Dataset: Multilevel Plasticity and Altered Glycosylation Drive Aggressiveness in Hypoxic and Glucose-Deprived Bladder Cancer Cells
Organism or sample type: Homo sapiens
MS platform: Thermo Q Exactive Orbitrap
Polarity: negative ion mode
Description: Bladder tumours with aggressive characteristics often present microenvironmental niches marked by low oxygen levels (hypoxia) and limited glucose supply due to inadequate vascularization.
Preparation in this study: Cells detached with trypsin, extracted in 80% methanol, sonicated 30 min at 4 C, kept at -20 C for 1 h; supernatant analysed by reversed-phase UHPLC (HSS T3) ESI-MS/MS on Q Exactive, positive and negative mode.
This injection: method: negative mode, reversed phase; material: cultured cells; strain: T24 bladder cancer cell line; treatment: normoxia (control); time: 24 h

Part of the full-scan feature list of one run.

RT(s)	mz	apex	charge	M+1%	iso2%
417	189.849	6.7e4	-	-	-
417	233.809	6.0e4	-	-	-
417	117.018	5.3e4	-	-	-
417	308.886	5.2e4	-	-	-
417	208.954	4.3e4	-	-	-
418	555.307	2.8e5	-	-	-
418	217.098	2.5e5	-	-	-
418	528.288	2.0e5	1	26	-
418	227.083	1.3e5	-	-	-
418	668.276	1.1e5	-	-	-
418	187.854	1.1e5	-	-	-
418	526.317	7.5e4	-	-	-
418	606.305	6.1e4	-	-	-
418	259.817	5.5e4	-	-	-
418	150.915	5.0e4	-	-	-
419	199.850	2.8e5	-	-	-
419	192.950	8.7e4	-	-	-
419	334.866	7.0e4	-	-	-
419	146.024	5.4e4	-	-	-
421	199.134	5.2e4	-	-	-
422	459.204	5.1e5	1	27	-
422	221.843	1.3e5	-	-	-
422	358.974	8.2e4	-	-	-
422	308.908	6.8e4	-	-	-
422	267.875	5.9e4	-	-	-
422	353.871	5.8e4	-	-	-
422	292.898	4.8e4	-	-	-
422	211.134	4.6e4	-	-	-
423	212.865	3.5e5	-	-	-
423	226.971	1.3e5	-	-	-
423	322.918	9.4e4	-	-	-
423	227.166	7.2e4	-	-	-
423	318.908	6.3e4	-	-	-
423	375.817	6.3e4	-	-	-
423	362.875	6.1e4	-	-	-
423	151.026	4.3e4	-	-	-
425	208.098	5.9e5	-	-	-
425	294.887	2.4e5	-	-	-
425	176.960	1.7e5	-	-	-
425	136.932	1.5e5	-	-	-
425	256.911	4.9e4	-	-	-
426	148.949	3.5e5	-	-	-
426	150.946	1.4e5	-	-	-
426	174.942	1.4e5	-	-	-
426	278.908	1.1e5	-	-	-
426	311.859	6.2e4	-	-	-
426	146.955	5.3e4	-	-	-
426	451.863	5.1e4	-	-	-
426	187.134	4.9e4	-	-	-
427	274.910	5.3e4	-	-	-
429	338.895	1.1e5	-	-	-
429	326.852	8.1e4	-	-	-
430	173.957	6.5e4	-	-	-
430	241.218	5.5e4	-	-	-
430	337.893	4.7e4	-	-	-
431	500.280	3.9e5	-	-	-
431	152.902	2.2e5	-	-	-
431	526.317	2.1e5	-	-	-
431	564.333	1.6e5	-	-	-
431	201.848	1.2e5	-	-	-
431	187.792	8.1e4	-	-	-
431	171.834	6.6e4	-	-	-
431	454.822	5.6e4	-	-	-
431	353.896	5.5e4	-	-	-
431	185.082	4.7e4	-	-	-
431	325.864	4.6e4	-	-	-
431	214.796	4.4e4	-	-	-
433	243.197	3.2e5	-	-	-
433	144.102	1.8e5	-	-	-
433	600.309	1.4e5	-	-	-
433	327.255	1.3e5	-	-	-
433	188.093	1.3e5	-	-	-
433	424.345	1.2e5	-	-	-
433	249.870	8.3e4	-	-	-
433	189.872	8.0e4	-	-	-
433	310.903	6.4e4	-	-	-
433	263.878	5.6e4	-	-	-
434	190.858	2.8e5	-	-	-
434	215.165	1.3e5	-	-	-
434	241.181	1.3e5	-	-	-
434	232.915	1.1e5	-	-	-
434	588.333	1.0e5	-	-	-
434	103.039	8.0e4	-	-	-
434	311.224	7.3e4	-	-	-
434	191.862	6.8e4	-	-	-
434	293.177	6.4e4	-	-	-
434	146.975	5.3e4	-	-	-
434	216.885	5.2e4	-	-	-
435	214.891	6.4e4	-	-	-
435	194.956	5.6e4	-	-	-
435	162.827	5.4e4	-	-	-
435	764.525	5.4e4	-	-	-
435	189.788	4.7e4	-	-	-
437	187.846	1.3e5	-	-	-
437	189.843	8.5e4	-	-	-
437	146.944	5.5e4	-	-	-
437	120.898	5.4e4	-	-	-
438	293.141	3.0e5	-	-	-
438	174.970	1.3e5	-	-	-
438	160.853	5.6e4	-	-	-
438	392.935	4.9e4	-	-	-
438	132.996	4.3e4	-	-	-
439	476.280	3.6e5	-	-	-
439	269.213	1.4e5	-	-	-
439	156.895	1.1e5	-	-	-
439	267.875	4.7e4	-	-	-
440	552.332	8.3e4	-	-	-
440	164.874	6.9e4	-	-	-
440	112.978	6.1e4	-	-	-
440	182.975	5.7e4	-	-	-
440	123.008	5.4e4	-	-	-
440	192.933	5.0e4	-	-	-
442	612.333	1.8e5	-	-	-
443	564.333	6.1e5	1	32	-
443	317.070	3.7e5	-	-	-
443	286.977	2.2e5	-	-	-
443	316.073	1.8e5	-	-	-
443	318.088	1.7e5	-	-	-
443	431.057	1.6e5	-	-	-
443	279.161	1.4e5	-	-	-
443	285.120	1.4e5	-	-	-
443	324.032	1.3e5	-	-	-
443	447.029	1.3e5	-	-	-
443	214.876	1.3e5	-	-	-
443	187.852	1.2e5	-	-	-
443	369.086	1.1e5	-	-	-
443	189.849	6.8e4	-	-	-
443	189.851	6.8e4	-	-	-
443	160.830	6.3e4	-	-	-
443	160.835	5.2e4	-	-	-
443	104.953	4.1e4	-	-	-
444	588.333	2.9e5	-	-	-
444	535.354	1.5e5	-	-	-
444	166.051	6.9e4	-	-	-
444	237.117	6.7e4	-	-	-
444	189.870	6.2e4	-	-	-
444	101.060	5.7e4	-	-	-
446	187.853	1.2e5	-	-	-
446	174.966	7.2e4	-	-	-
447	510.322	3.6e5	1	27	-
447	174.829	2.3e5	-	-	-
447	259.934	2.1e5	-	-	-
447	174.949	1.1e5	-	-	-
447	311.224	1.1e5	-	-	-
447	263.877	5.4e4	-	-	-
447	122.975	5.3e4	-	-	-
447	280.906	5.1e4	-	-	-
447	129.091	4.7e4	-	-	-
448	123.008	5.5e4	-	-	-
450	208.961	1.9e5	-	-	-
450	464.280	1.7e5	-	-	-
450	338.920	1.4e5	-	-	-
450	257.213	1.1e5	-	-	-
450	422.269	1.0e5	-	-	-
450	191.843	6.7e4	-	-	-
450	440.817	5.7e4	-	-	-
451	452.280	4.8e5	1	21	-
451	182.985	1.1e5	-	-	-
451	165.939	1.1e5	-	-	-
451	130.050	5.5e4	-	-	-
451	180.913	5.5e4	-	-	-
451	193.950	5.4e4	-	-	-
452	309.861	1.5e5	-	-	-
452	187.854	1.1e5	-	-	-
452	128.959	9.6e4	-	-	-
452	187.870	8.9e4	-	-	-
452	146.971	4.6e4	-	-	-
452	182.997	4.3e4	-	-	-
454	552.333	3.1e5	1	27	-
454	317.831	7.2e4	-	-	-
454	160.849	5.0e4	-	-	-
455	557.323	2.1e5	-	-	-
455	530.304	1.5e5	-	-	-
455	438.858	5.9e4	-	-	-
455	320.903	5.5e4	-	-	-
455	178.815	5.0e4	-	-	-
455	360.971	4.9e4	-	-	-
455	128.035	4.4e4	-	-	-
456	526.296	6.3e5	1	32	-
456	193.839	9.9e4	-	-	-
456	372.989	7.9e4	-	-	-
456	221.082	4.9e4	-	-	-
456	311.859	4.8e4	-	-	-
456	188.972	4.6e4	-	-	-
456	173.885	4.5e4	-	-	-
458	185.845	5.6e5	-	-	-
458	245.985	3.8e5	-	-	-
458	219.846	1.8e5	-	-	-
458	323.224	1.8e5	-	-	-
458	265.852	1.2e5	-	-	-
458	187.842	1.2e5	-	-	-
458	315.834	1.0e5	-	-	-
458	176.826	7.4e4	-	-	-
458	764.525	7.3e4	-	-	-
458	788.550	7.1e4	-	-	-
458	127.039	4.8e4	-	-	-
458	130.965	4.4e4	-	-	-
458	164.071	4.4e4	-	-	-
459	172.830	5.2e5	-	-	-
459	181.917	5.1e5	-	-	-
